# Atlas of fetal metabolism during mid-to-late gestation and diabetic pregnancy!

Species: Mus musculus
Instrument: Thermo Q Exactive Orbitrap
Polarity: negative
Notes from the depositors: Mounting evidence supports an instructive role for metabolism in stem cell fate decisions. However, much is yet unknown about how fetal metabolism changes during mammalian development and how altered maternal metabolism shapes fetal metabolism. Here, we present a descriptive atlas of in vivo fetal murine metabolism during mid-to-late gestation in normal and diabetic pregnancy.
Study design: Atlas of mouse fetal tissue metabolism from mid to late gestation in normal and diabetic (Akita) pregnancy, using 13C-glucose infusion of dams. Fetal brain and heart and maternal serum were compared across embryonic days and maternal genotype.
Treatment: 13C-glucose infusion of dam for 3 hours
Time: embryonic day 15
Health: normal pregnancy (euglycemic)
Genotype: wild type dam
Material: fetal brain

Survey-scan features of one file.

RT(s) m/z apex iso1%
760 182.9809 3.2e4 -
760 244.1649 3.0e4 -
760 379.9876 2.6e4 -
760 535.9929 2.1e4 -
760 446.0156 1.9e4 -
760 158.0804 1.6e4 -
760 201.0863 1.3e4 -
764 386.0061 6.4e4 -
764 184.9885 2.8e4 -
764 575.1114 2.3e4 -
764 557.9743 2.2e4 -
764 313.1839 2.0e4 -
764 483.9832 1.9e4 -
764 385.9935 1.9e4 -
764 285.0364 1.8e4 -
764 269.0720 1.3e4 -
767 272.8819 2.0e5 -
767 192.9098 6.6e4 -
767 198.9527 4.9e4 -
767 196.9016 4.8e4 -
767 273.8818 4.0e4 -
767 182.9784 2.8e4 -
767 336.8966 2.3e4 -
767 274.8795 1.8e4 -
767 316.8888 1.7e4 -
767 134.0158 1.5e4 -
767 116.9407 1.4e4 -
767 115.9190 1.4e4 -
767 194.9335 1.2e4 -
770 195.9042 2.0e5 10
770 117.9269 1.3e5 -
770 182.9546 7.6e4 -
770 114.9324 5.7e4 -
770 494.1711 4.1e4 -
770 516.1543 3.8e4 -
770 290.8925 3.6e4 -
770 112.9356 3.5e4 -
770 184.9509 2.5e4 -
770 538.1360 2.3e4 -
770 350.8585 2.3e4 -
770 200.0017 1.3e4 -
773 182.9869 7.9e4 -
773 319.0618 6.3e4 -
773 258.9197 3.0e4 -
773 173.1258 1.9e4 -
773 173.0935 1.5e4 -
773 116.9132 1.4e4 -
773 240.8693 1.3e4 -
777 94.9913 1.5e5 -
777 341.1899 3.0e4 -
777 156.0649 1.8e4 -
777 194.9446 1.4e4 -
777 188.0913 1.3e4 -
777 293.0494 1.1e4 -
780 369.1959 1.5e5 18
780 235.0774 1.2e5 8
780 347.2142 9.0e4 14
780 293.0618 8.1e4 -
780 279.0673 7.8e4 -
780 301.0491 7.5e4 -
780 384.1903 6.4e4 17
780 178.0581 6.2e4 -
780 257.0854 5.5e4 -
780 229.0604 5.4e4 -
780 174.1002 5.1e4 -
780 213.0828 5.0e4 -
780 391.1779 4.4e4 -
780 315.0434 4.2e4 -
780 295.0320 3.9e4 -
780 154.0604 3.7e4 -
780 362.1460 3.3e4 -
780 211.0586 3.2e4 -
780 343.0616 3.1e4 -
780 521.3246 2.4e4 -
780 156.0761 2.3e4 -
780 445.1907 2.0e4 -
780 251.0928 1.9e4 -
780 233.9228 1.9e4 -
780 335.0244 1.8e4 -
780 170.0997 1.8e4 -
780 295.0410 1.7e4 -
780 467.1727 1.6e4 -
780 135.0281 1.6e4 -
780 407.0468 1.6e4 -
780 475.1607 1.4e4 -
780 341.0412 1.4e4 -
780 485.0236 1.4e4 -
780 317.0225 1.3e4 -
780 155.9452 1.3e4 -
780 373.0641 1.2e4 -
784 154.9456 1.2e5 -
784 232.9232 1.1e5 -
784 173.9559 1.0e5 13
784 174.9531 7.0e4 -
784 271.0801 6.2e4 -
784 253.0753 4.2e4 -
784 233.1015 2.2e4 -
784 319.0471 2.1e4 -
784 173.1631 2.0e4 -
784 381.2012 1.9e4 -
784 369.1838 1.6e4 -
784 391.1654 1.3e4 -
787 182.9356 9.2e4 -
787 183.0286 5.3e4 -
787 184.9327 3.1e4 -
787 182.9956 2.5e4 -
787 94.9687 2.1e4 -
787 337.0256 1.5e4 -
787 251.0515 1.4e4 -
790 317.8724 2.1e4 -
790 293.1745 2.0e4 -
794 136.9604 2.9e4 -
794 238.1071 2.6e4 -
800 182.9545 8.0e4 -
800 308.0560 2.9e4 -
800 220.9347 2.7e4 -
800 286.0118 1.7e4 -
800 133.0165 1.4e4 -
800 153.0652 1.2e4 -
800 197.9562 1.2e4 -
804 182.8982 4.7e4 -
804 276.9308 2.9e4 -
807 449.1026 2.3e5 25
807 94.9913 1.9e5 -
807 224.0473 5.5e4 28
807 471.0845 4.1e4 -
807 298.9120 3.2e4 -
807 411.0876 2.1e4 -
807 196.9271 1.7e4 -
807 493.0672 1.7e4 -
807 320.8942 1.6e4 -
807 216.9268 1.2e4 -
811 118.9498 4.6e4 -
811 136.9479 2.4e4 -
811 180.9506 1.4e4 -
811 236.9201 1.2e4 -
814 124.0056 3.8e4 -
814 249.0932 2.4e4 -
814 139.0053 2.2e4 -
814 293.0829 1.7e4 -
814 315.0646 1.6e4 -
814 307.0776 1.4e4 -
814 285.0956 1.2e4 -
817 209.1003 8.2e4 -
817 182.9911 7.4e4 -
817 158.9423 5.0e4 -
817 165.9416 1.4e4 -
821 192.9179 2.2e4 -
821 310.9005 1.8e4 -
821 258.8902 1.3e4 -
824 194.9385 2.4e4 -
824 152.9252 1.7e4 -
827 182.9899 8.7e4 -
831 94.9913 2.3e5 -
831 260.8724 1.8e5 -
831 118.9405 9.3e4 -
831 378.8413 1.9e4 -
831 300.8521 1.9e4 -
831 138.9305 1.4e4 -
831 141.9647 1.3e4 -
831 380.8303 1.3e4 -
831 278.8701 1.2e4 -
835 282.8542 6.2e4 -
835 322.8464 2.2e4 -
835 358.8484 1.9e4 -
835 276.8461 1.8e4 -
835 471.9591 1.7e4 -
835 240.8945 1.6e4 -
835 388.8180 1.3e4 -
835 280.8591 1.3e4 -
838 182.9299 3.8e4 -
838 182.9984 1.6e4 -
845 182.9557 8.0e4 -
845 182.9784 2.7e4 -
845 297.1515 1.4e4 -
849 182.9809 2.7e4 -
853 174.9453 3.5e4 -
853 208.9331 2.0e4 -
853 384.8021 1.8e4 -
853 380.8178 1.5e4 -
853 388.8898 1.4e4 -
856 158.9236 1.6e5 -
856 340.8380 1.3e5 -
856 170.9952 1.2e5 -
856 362.8201 4.6e4 -
856 178.9136 3.2e4 -
856 358.8361 2.7e4 -
856 438.8149 1.4e4 -
856 186.9027 1.3e4 -
856 320.8605 1.3e4 -
856 229.8880 1.2e4 -
856 551.9253 1.2e4 -
860 182.9434 2.7e4 -
860 184.9302 2.6e4 -
860 408.8986 1.5e4 -
860 307.9936 1.2e4 -
870 416.8314 1.3e4 -
884 134.9713 3.1e4 -
884 176.9404 3.1e4 -
884 94.9688 1.9e4 -
